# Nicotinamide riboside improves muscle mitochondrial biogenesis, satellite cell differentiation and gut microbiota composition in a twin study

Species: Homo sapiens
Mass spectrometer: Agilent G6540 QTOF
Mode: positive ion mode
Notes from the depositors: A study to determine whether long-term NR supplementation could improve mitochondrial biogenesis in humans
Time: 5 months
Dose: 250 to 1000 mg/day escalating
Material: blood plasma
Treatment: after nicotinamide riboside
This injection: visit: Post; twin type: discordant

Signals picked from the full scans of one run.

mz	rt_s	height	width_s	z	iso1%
119.089	116	3.9e2	7	-	-
530.324	117	1.6e3	6	1	28
708.510	117	8.4e2	4	1	51
644.494	117	7.0e2	71	-	-
171.148	117	6.3e2	10	-	-
552.306	117	5.7e2	4	-	-
234.222	117	5.5e2	13	-	-
230.173	117	4.2e2	4	-	-
551.295	117	4.1e2	6	-	-
192.106	117	1.5e3	4	-	-
313.155	117	1.3e3	4	-	-
282.282	117	6.3e2	6	-	-
310.164	117	6.2e2	2	-	-
546.255	118	9.9e2	7	-	-
551.209	118	8.0e2	5	-	-
175.080	118	7.0e2	4	-	-
570.258	118	6.9e2	4	-	-
243.206	118	6.1e2	20	-	-
565.249	118	6.1e2	5	-	-
364.141	118	5.7e2	6	-	-
206.118	119	1.2e3	5	-	-
452.277	119	1.1e3	4	1	44
409.371	119	7.7e2	8	-	-
508.339	119	5.2e2	4	-	-
665.459	119	4.2e2	7	-	-
318.314	119	3.9e2	4	-	-
344.210	119	3.8e2	5	-	-
615.184	119	3.7e2	5	-	-
1051.578	119	1.2e3	4	1	54
122.054	119	1.2e3	14	-	-
564.247	119	9.0e2	5	-	-
235.119	119	7.0e2	2	-	-
365.345	119	6.5e2	4	-	-
195.186	119	5.7e2	19	-	-
1073.562	119	5.0e2	2	-	-
319.284	119	4.3e2	29	-	-
498.400	119	4.2e2	15	-	-
566.261	119	3.9e2	6	-	-
198.159	119	3.8e2	9	-	-
1027.578	120	1.5e3	4	1	59
